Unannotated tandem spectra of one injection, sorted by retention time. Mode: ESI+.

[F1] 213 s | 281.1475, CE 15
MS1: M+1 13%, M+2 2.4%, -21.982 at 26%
129.0813	31
140.0697	24
152.0341	24
156.9824	28
162.9836	27
170.0697	22
174.0562	22
179.0389	48
183.0385	21
190.1024	41
191.9426	24
199.2283	28
202.0534	25
209.8738	22
237.0414	21
257.2058	38
265.7855	24
272.1047	21
273.1317	27
276.9571	21
279.2868	48
281.1453	100

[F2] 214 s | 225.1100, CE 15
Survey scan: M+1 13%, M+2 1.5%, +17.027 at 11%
105.0743	28
107.0487	28
114.9359	39
124.0074	30
124.0118	43
124.0865	89
128.0603	46
129.0715	38
133.1317	46
134.0976	33
140.0333	38
146.0631	31
153.0695	38
167.9219	36
175.0831	33
181.0149	43
181.0786	84
182.9953	39
189.1109	100
190.9330	46
198.1808	52
199.1142	33

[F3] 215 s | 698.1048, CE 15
122.0259	22
170.0640	26
171.1231	25
280.0533	39
292.1792	35
304.1758	39
377.3848	23
378.1783	47
379.2874	42
418.1122	23
440.2133	41
442.0119	45
454.9636	28
509.5536	24
568.0355	23
622.6088	25
668.6494	64
670.6641	42
685.1731	61
687.3683	62
689.8854	39
692.3094	100

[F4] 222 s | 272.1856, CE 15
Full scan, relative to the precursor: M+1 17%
104.0634	58
106.0749	64
107.0491	51
109.1019	54
122.1006	61
128.0605	58
129.0905	53
130.1087	70
132.9041	54
140.9187	58
168.0273	73
168.0776	57
168.1470	54
181.0857	81
208.1710	46
213.1136	54
213.9467	72
220.1639	51
220.1696	50
220.1796	62
221.1711	55
272.1876	100

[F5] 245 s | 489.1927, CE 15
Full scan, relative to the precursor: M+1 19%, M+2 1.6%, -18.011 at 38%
108.9555	14
135.0959	20
136.9561	15
149.0977	12
154.8721	12
165.1261	16
180.8493	13
201.0395	12
296.0731	19
306.0007	14
313.1611	100
313.1672	91
314.1692	18
350.3220	16
357.0930	17
367.2731	14
370.1913	12
373.8876	17
375.1304	14
413.8243	14
445.3642	14
489.1951	34

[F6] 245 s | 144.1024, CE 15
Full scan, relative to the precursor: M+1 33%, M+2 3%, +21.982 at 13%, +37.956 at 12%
105.0718	84
115.0540	32
144.1024	100

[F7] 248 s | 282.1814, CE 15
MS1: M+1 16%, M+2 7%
109.9823	91
110.0711	19
113.9766	86
120.9751	27
122.9762	34
123.0715	17
123.9974	31
127.9937	52
130.9994	15
131.0836	15
134.0983	34
135.0134	16
149.0423	16
153.0577	25
155.9878	100
156.9909	35
175.9842	19
191.0377	18
192.8787	15
197.0826	16
207.0056	19
212.0519	18

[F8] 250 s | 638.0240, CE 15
115.0891	37
117.0668	55
127.0869	26
145.0614	76
175.1189	50
183.1489	37
187.0710	26
198.1228	24
214.0821	84
227.1122	37
232.0939	38
285.1526	25
314.0964	26
314.1509	26
486.2999	27
528.3120	34
543.3237	87
613.3594	25
613.3785	29
613.8740	100
628.8409	32
632.3497	56

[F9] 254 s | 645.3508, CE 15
110.8572	37
129.0689	49
181.1003	36
207.0968	57
272.0484	36
292.8604	36
307.1522	58
332.1413	39
335.1334	39
356.0341	36
398.9568	37
438.9930	42
473.2595	71
549.1288	63
553.9185	47
595.8278	46
598.9849	45
600.3292	100
607.0943	46
610.7467	43
611.0477	39
631.0093	59

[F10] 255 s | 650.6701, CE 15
186.0948	41
214.1250	36
245.0402	88
251.1088	35
315.1314	54
373.0202	38
383.1254	35
393.0570	35
406.0321	43
408.4608	100
411.1744	33
435.0339	38
439.9480	41
456.7681	46
480.6717	35
488.4197	42
564.9315	58
571.3225	42
583.2578	39
645.0021	38
648.0018	43
650.6776	81

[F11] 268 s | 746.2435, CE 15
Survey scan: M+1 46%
224.0522	54
240.0018	40
285.0740	56
292.0795	49
310.0878	61
339.9920	79
355.0865	33
356.0961	68
364.1712	56
391.1277	37
415.7959	42
442.0659	47
444.1009	33
448.0107	33
451.1068	46
468.1277	96
474.1337	39
500.9330	39
512.1229	100
513.1474	35
571.2364	72
619.2653	49

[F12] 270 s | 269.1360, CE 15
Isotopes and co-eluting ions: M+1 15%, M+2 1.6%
119.0871	71
128.0634	61
130.0509	51
130.0631	53
130.0888	61
131.0508	76
132.9032	76
132.9637	51
136.0741	89
137.0982	61
144.0581	79
148.9171	61
148.9218	100
166.9335	81
167.0383	63
168.9227	91
172.9059	86
177.0734	51
182.9362	58
186.9315	71
228.9760	91
232.2255	66

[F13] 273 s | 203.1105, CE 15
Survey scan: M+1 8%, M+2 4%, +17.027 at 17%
105.0681	49
107.0487	75
107.0882	34
115.0531	100
117.0717	60
117.9664	38
133.1049	42
135.9314	77
139.0241	47
147.0473	45
161.1577	94
165.1241	42
165.9254	44
167.1750	38
169.9443	32
176.1701	34
180.0009	47
183.9473	56
188.1098	34
193.1258	88
193.9658	53
194.0583	41

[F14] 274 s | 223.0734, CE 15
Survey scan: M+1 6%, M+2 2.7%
109.9812	78
116.0590	38
122.8845	88
125.0947	46
126.9727	66
127.8897	33
128.0627	36
132.9045	28
133.0646	74
133.1032	52
134.0367	72
136.0892	50
137.9773	100
140.9622	56
144.0813	38
148.9174	76
150.0297	28
155.0852	30
167.9190	34
172.0433	66
179.0901	52
190.9365	32

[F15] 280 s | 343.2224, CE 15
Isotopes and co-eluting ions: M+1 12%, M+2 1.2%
105.0713	57
107.0322	65
107.0821	53
107.0865	43
124.0466	49
136.9701	53
140.0694	65
141.0206	98
153.1295	52
155.0864	45
159.1149	51
185.9721	63
187.9940	100
192.9909	63
212.0201	57
230.1367	75
241.1413	71
259.0352	51
283.0797	76
286.8558	49
295.2964	43
316.2069	55

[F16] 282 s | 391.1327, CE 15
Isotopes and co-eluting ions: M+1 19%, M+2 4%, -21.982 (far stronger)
120.9875	6
131.0815	6
143.9659	5
149.0235	19
162.0112	5
179.0713	6
180.0462	5
183.8358	5
215.1012	21
250.8337	5
264.1037	5
271.9800	5
277.0429	8
314.8200	7
322.0131	5
322.2515	6
330.1289	9
373.1184	7
373.4043	5
374.1234	10
378.7841	5
391.1322	100

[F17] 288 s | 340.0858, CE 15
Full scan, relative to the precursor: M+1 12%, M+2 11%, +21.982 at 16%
107.0849	52
115.0554	95
115.9660	65
123.0452	67
135.1200	56
143.0464	85
145.0592	100
147.0440	53
160.0746	84
162.0141	51
169.9613	58
171.0439	98
172.0486	95
173.0589	49
179.9864	94
179.9917	90
189.0527	49
189.0912	51
220.0078	44
261.1325	55
269.0749	69
276.0383	49

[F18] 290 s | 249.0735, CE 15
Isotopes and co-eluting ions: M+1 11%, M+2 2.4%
103.0531	11
105.0695	15
128.0615	24
130.0578	13
131.0879	13
132.9049	76
141.1322	11
147.0452	20
149.9029	19
149.9081	100
151.0744	13
154.8707	11
161.0614	13
167.9169	41
173.0596	11
190.9331	12
202.1869	12
203.1038	16
203.1093	28
216.0933	13
220.8124	15
228.9342	13

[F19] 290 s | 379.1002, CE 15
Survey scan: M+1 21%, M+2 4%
112.0757	46
121.0677	81
122.9764	44
133.0677	46
135.0830	52
144.0866	46
153.1282	38
159.0835	62
172.0993	41
182.0741	44
183.0569	57
200.8728	63
220.9277	43
223.0668	44
224.8710	62
229.8658	40
231.0854	100
260.0601	49
292.7928	68
325.0874	48
356.2116	41
368.6725	71

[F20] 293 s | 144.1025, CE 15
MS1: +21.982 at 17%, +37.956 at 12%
105.0698	100
105.8457	43
124.8384	36
129.9991	57
133.1677	55
135.1231	36
144.1062	64

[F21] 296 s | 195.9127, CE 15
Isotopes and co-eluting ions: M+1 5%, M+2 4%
116.9279	62
128.0638	96
134.0973	73
138.9632	100
151.0195	65
159.1149	73
166.0611	73

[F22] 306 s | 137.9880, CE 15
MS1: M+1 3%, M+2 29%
106.1451	100

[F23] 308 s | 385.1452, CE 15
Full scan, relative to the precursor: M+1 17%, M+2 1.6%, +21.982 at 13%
109.0662	83
145.9877	83
162.0996	42
167.1049	38
175.1513	47
187.9903	43
192.1337	75
209.0304	72
217.8663	38
224.0523	51
233.9473	100
253.0452	40
268.1017	68
270.1235	38
270.1694	62
280.7973	57
281.9891	55
289.0978	55
304.7975	45
352.2348	53
357.1667	53
383.0516	51

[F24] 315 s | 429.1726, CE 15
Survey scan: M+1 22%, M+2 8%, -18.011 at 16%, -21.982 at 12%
140.9169	13
150.0911	11
156.0442	10
158.0957	15
175.1145	14
191.9783	11
202.0050	12
213.8388	10
246.0197	12
253.1388	60
253.1452	100
254.1447	11
260.0919	11
271.7574	11
304.7990	11
305.0898	12
323.2931	17
331.8688	21
342.0383	12
348.8815	14
366.7409	11
405.2685	18

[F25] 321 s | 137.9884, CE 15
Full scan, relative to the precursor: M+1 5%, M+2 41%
106.9064	63
109.9197	62
110.9562	41
111.9147	53
115.0142	100
120.1389	76
123.9290	68
124.8557	97
127.1048	85
128.8778	49
129.9773	59

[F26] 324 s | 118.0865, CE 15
118.0877	100

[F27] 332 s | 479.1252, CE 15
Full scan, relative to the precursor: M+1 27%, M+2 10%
122.9918	43
135.9812	34
154.0661	55
159.1190	39
163.0760	88
189.0520	45
191.0693	100
199.7777	33
203.0774	37
267.1797	48
269.1372	85
287.2793	54
297.1083	42
303.1183	88
303.1520	48
311.1640	39
321.9345	45
346.0185	40
358.0367	40
397.2065	43
421.1751	40
437.5048	46

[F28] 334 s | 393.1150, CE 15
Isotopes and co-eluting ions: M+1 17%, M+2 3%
101.9277	40
134.1431	68
151.0203	33
155.9863	34
192.0168	37
195.0264	34
217.0830	100
218.0839	36
233.1044	40
251.0551	33
254.9199	50
272.9534	43
283.7956	33
285.1488	34
293.0083	36
295.8357	41
301.3692	32
311.6963	37
359.0728	39
359.8868	35
383.1360	52
386.2542	40

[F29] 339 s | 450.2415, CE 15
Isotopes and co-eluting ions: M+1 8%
109.9419	36
110.1025	40
115.0530	37
135.0788	53
154.1248	55
190.0594	67
233.1501	33
254.7948	52
273.1859	32
274.1408	56
275.7805	100
277.1808	60
283.0829	54
295.0410	43
296.1271	47
301.1036	47
327.9856	36
331.7551	47
347.3073	60
358.9666	44
448.4323	41
450.2448	68

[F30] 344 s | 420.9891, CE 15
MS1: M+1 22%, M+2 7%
112.0691	81
137.0977	60
139.9977	54
153.0171	92
153.0658	67
164.9895	58
184.9905	60
187.0052	50
188.0333	77
207.0846	73
210.9943	52
245.0833	73
254.1478	54
264.0095	73
266.1804	63
271.2053	92
321.0723	58
323.0175	100
334.1377	58
346.1184	94
347.8178	85
379.0294	75

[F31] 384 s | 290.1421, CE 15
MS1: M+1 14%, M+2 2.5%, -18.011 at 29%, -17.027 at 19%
115.0550	99
116.0586	8
143.0493	32
159.0457	10
171.0445	23
173.0579	8
201.0555	100
202.0589	10
204.0709	4

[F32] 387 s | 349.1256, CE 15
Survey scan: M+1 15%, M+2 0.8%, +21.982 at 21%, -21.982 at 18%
108.9999	45
114.9595	48
121.0643	47
128.0635	61
135.9934	66
137.0598	65
149.1347	100
186.8978	45
194.9053	69
199.0216	45
199.0463	47
201.0913	55
201.1540	63
202.0772	61
207.0686	47
209.1328	68
227.1756	77
242.8112	68
250.0603	60
252.1455	48
313.1721	48
333.2058	98

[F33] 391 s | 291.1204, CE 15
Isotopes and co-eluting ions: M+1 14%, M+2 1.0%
106.8634	13
119.0871	10
122.8501	8
128.0655	9
137.0444	19
141.0698	11
143.0687	8
156.0165	12
159.8783	9
164.8633	8
167.0987	9
171.1150	11
198.8353	8
198.9323	17
205.1043	10
226.7759	17
228.7648	19
233.0964	8
242.9827	8
257.8409	15
265.8010	13
291.1219	100

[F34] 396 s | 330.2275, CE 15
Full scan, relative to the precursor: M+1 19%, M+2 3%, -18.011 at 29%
101.0251	40
123.0804	37
125.0424	70
141.0725	50
145.0574	82
154.8094	61
156.9597	54
169.0058	52
173.1360	37
173.9738	44
175.0444	45
183.0958	44
190.0638	52
215.1037	37
227.1480	39
228.1470	46
249.1161	42
255.1812	45
283.0593	46
286.1143	58
315.0509	40
330.2240	100

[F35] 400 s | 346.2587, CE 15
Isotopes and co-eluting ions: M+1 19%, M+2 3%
103.0556	45
105.0711	48
130.0759	42
133.1023	95
145.1002	59
151.1470	83
161.0967	47
165.0746	60
168.0042	58
170.1102	100
180.0753	51
198.0884	51
224.2601	44
227.1196	64
228.0711	60
243.0837	50
243.1460	65
248.0130	44
276.3070	55
285.1380	54
285.2006	44
346.2626	43

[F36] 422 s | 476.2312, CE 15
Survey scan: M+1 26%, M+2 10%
107.0874	8
123.0555	10
184.9945	9
199.0192	15
259.1288	8
283.1747	12
283.8543	7
300.2018	8
301.1796	7
303.1562	12
303.1617	12
303.1928	100
303.1998	44
304.1986	11
330.1994	7
347.2354	10
378.1247	9
379.1963	8
415.2122	7
437.2145	8
457.2024	7
465.9619	7

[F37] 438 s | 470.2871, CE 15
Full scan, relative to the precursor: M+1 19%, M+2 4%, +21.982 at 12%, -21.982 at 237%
105.0702	48
107.0517	54
107.0860	93
147.1163	54
194.0849	46
194.1244	47
233.0788	49
243.2138	83
293.2073	100
294.2108	56
295.2198	61
295.2277	89
295.3028	54
299.1413	64
333.1740	53
352.9932	49
357.1977	51
383.2147	50
434.2772	54
452.2795	67
454.3053	49
470.2820	68

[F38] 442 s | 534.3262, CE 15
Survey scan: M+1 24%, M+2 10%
103.0392	25
134.1526	26
143.8487	18
239.1124	23
255.1768	29
297.1798	19
300.2214	20
336.9129	24
339.1981	25
341.2453	24
359.2203	23
361.1659	19
361.2310	37
361.2718	50
377.2316	20
389.2479	19
414.9063	18
438.2968	20
483.0083	21
495.3111	40
502.0043	30
534.3257	100

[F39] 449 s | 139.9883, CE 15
110.0786	53
131.6740	100

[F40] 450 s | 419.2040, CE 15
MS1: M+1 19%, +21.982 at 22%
103.0557	29
107.0876	53
109.0682	45
119.0846	55
131.0872	25
137.0964	42
149.0194	19
165.0689	27
169.0124	24
186.0987	25
190.0027	22
200.0292	43
237.0458	25
243.1680	29
259.1736	25
276.0475	69
282.1178	27
291.1964	58
345.2068	27
387.0478	61
399.8022	39
419.2002	100

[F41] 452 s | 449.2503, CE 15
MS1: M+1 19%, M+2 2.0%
105.0747	7
123.1214	8
132.9444	5
173.0990	7
185.0405	11
201.1662	5
277.0739	5
287.2333	5
296.1552	5
312.7581	5
323.0136	4
339.2672	5
344.1825	5
361.1632	5
390.7903	7
392.2559	5
417.3862	7
431.2356	49
431.2461	32
432.2431	10
433.2439	6
449.2519	100

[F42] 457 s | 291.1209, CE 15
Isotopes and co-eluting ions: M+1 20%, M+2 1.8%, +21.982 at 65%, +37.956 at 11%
135.0096	24
147.0871	35
149.0396	25
156.0982	43
157.0394	35
162.9801	26
163.1087	46
172.9133	46
179.1021	43
183.8791	32
189.0897	30
190.0961	30
192.8914	30
201.1022	100
204.0481	44
204.0926	59
224.0266	52
234.9414	29
237.1610	30
248.0432	24
256.9365	70
277.1213	30

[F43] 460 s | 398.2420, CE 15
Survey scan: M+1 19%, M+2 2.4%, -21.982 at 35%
398.2419	100

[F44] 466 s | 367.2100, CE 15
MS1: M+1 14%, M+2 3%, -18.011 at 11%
107.0515	98
128.0191	41
149.0236	48
150.9877	83
163.0748	51
181.1316	100
187.1135	37
202.2108	49
203.1442	66
241.2235	49
249.1600	37
320.1531	37
326.7284	56

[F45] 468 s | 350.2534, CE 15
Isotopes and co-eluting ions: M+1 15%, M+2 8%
115.0974	65
143.0890	55
145.9536	38
196.2535	37
196.7840	51
205.9282	61
210.0613	42
216.1543	42
231.8226	51
238.1786	55
241.2246	38
247.0074	100
247.8603	45
252.9034	59
256.8032	38
262.7774	48
282.8685	45
299.2481	46
317.8221	42
321.9306	61
329.0529	41
341.6979	37

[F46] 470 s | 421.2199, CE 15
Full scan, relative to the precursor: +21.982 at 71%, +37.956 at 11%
145.0668	19
182.0548	38
191.1526	36
217.2181	49
238.1363	42
239.1202	22
247.1145	31
255.9456	26
282.7954	26
324.3707	62
340.3401	21
361.1605	21
383.1981	25
386.9894	42
398.1851	22
405.1789	100
416.3934	28

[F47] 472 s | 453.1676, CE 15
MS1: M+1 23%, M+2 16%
107.0499	44
123.9365	52
164.1493	41
171.9818	44
181.0827	51
232.1492	83
242.7977	42
245.1524	41
258.1353	41
279.8099	46
281.1454	44
298.8818	50
310.0241	78
388.7972	41
394.1332	100
413.2636	77
421.2224	48
424.6749	46
425.1606	48
429.0315	53
453.1610	59
453.1723	62

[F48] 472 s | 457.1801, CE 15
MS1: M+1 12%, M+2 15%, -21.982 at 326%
112.9901	60
115.9597	67
154.0809	83
175.0641	90
185.0946	56
192.8468	60
195.0519	53
236.8995	57
281.1453	60
308.9649	60
331.8513	70
333.1678	97
340.3212	70
362.7821	57
403.9429	100
410.0479	57
412.9478	73
422.9660	90
435.0012	67
443.2327	70
444.6869	63
452.9423	93

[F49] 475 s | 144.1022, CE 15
102.0691	67
103.9540	35
144.1047	100

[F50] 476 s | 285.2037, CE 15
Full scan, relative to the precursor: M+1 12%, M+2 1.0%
101.0009	15
124.8720	9
130.9186	14
132.1057	10
144.1040	19
152.8767	8
173.1156	8
177.0751	13
193.0098	8
204.8537	11
216.8520	23
216.9585	11
223.1635	8
234.7469	13
234.9579	10
245.0333	10
248.9709	13
252.9555	15
261.7365	19
273.8581	10
280.7872	9
285.2017	100

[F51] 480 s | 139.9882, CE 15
122.5813	100

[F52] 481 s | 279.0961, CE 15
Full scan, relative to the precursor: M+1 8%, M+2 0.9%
117.9676	8
119.0165	8
120.0805	8
123.0780	9
140.0724	19
148.1146	15
156.8887	20
171.0320	19
173.0479	8
180.1711	25
183.0397	13
183.1167	19
189.8821	13
190.0783	11
198.9324	33
201.0465	100
202.0494	14
202.0542	7
210.1283	8
221.1041	11
233.1190	8
279.0928	77

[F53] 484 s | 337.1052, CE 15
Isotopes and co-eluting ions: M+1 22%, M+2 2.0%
109.0183	38
109.0506	100
110.1436	42
128.1168	61
129.9045	66
145.9159	38
159.1166	40
187.1199	45
213.2506	46
217.2352	55
219.7708	59
225.1662	35
236.8277	42
236.8385	36
239.8846	43
258.9406	38
260.8574	50
277.3059	45
289.2616	39
305.6822	64
321.0542	36
321.3434	41

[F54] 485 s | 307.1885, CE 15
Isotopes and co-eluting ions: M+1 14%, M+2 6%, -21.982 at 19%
112.8871	100
116.8783	24
119.8836	25
132.9940	54
139.8606	32
140.8832	30
149.8974	32
152.0645	28
152.1450	73
159.1183	25
165.0723	24
181.0919	69
184.0969	53
185.0055	34
189.1665	37
211.1220	44
221.7717	31
237.1848	39
250.8999	46
256.1173	46
274.1166	27

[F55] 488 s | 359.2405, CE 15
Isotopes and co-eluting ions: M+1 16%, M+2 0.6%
114.9882	1
119.1588	1
192.2439	2
197.1269	2
208.9636	1
211.1242	1
214.0255	1
235.9843	1
236.8438	1
258.8276	1
280.2595	1
287.7730	1
294.0615	1
301.0168	1
304.2366	2
305.0228	1
308.0538	2
310.8413	1
312.9907	1
342.2868	1
349.3788	2
359.2398	100

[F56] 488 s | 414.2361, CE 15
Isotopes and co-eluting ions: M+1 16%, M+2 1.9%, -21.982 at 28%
118.0833	2
142.9280	2
176.1459	2
186.9142	3
260.1214	2
274.0487	3
305.3766	3
314.2406	2
320.1854	3
329.1747	5
330.1763	2
355.1516	2
355.8903	2
378.1707	2
380.9881	2
395.8145	2
396.2252	47
397.2254	9
397.2375	2
398.2308	5
407.6786	3
414.2345	100

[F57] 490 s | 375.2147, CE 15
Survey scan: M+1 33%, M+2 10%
117.0701	48
118.9382	87
191.0907	52
192.0784	90
207.8428	68
216.8361	55
220.1417	65
251.9684	100
255.2339	65
263.2472	52
292.2116	48
296.1225	52
298.0764	65
323.2027	58
326.2863	90

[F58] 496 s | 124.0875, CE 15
100.0816	77
103.1069	40
103.9034	32
106.0201	62
109.0858	62
115.1164	64
117.1465	47
119.0827	100
120.8980	32

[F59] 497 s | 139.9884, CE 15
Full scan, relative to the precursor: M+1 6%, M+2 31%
100.9582	100

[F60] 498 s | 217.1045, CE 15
115.0555	47
128.0623	78
133.9333	56
140.8505	100
144.0816	69
152.0779	50
157.0775	97
157.1021	69
184.0614	84
202.0804	62
204.0924	62
217.1031	50

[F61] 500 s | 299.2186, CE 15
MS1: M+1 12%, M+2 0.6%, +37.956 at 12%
105.0723	67
114.9711	46
156.8629	37
162.8897	28
183.9426	28
196.0759	55
199.1359	35
211.9986	100
216.8919	33
223.0751	52
246.7355	28
268.2635	30
282.0285	44
288.2818	44
299.2220	100

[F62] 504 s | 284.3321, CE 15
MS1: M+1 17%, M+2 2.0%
106.8589	10
112.8545	9
128.0481	11
130.9403	9
137.0700	9
139.0242	9
147.8387	9
154.8938	9
155.0108	11
156.2055	12
181.8255	21
183.0899	11
199.2407	13
210.0827	10
224.9504	10
227.1364	10
237.1136	9
239.7390	15
239.9179	10
256.2641	8
265.0349	17
284.3316	100

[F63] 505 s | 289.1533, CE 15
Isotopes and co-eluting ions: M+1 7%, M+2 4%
115.0570	27
145.0090	38
147.9104	53
153.0655	35
185.0797	76
188.0900	51
191.1133	45
236.1671	42
249.1861	98
253.2294	60
263.0660	100
266.9030	27
272.1921	53
275.8003	31
284.3279	51

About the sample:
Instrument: Waters SYNAPT G2-S
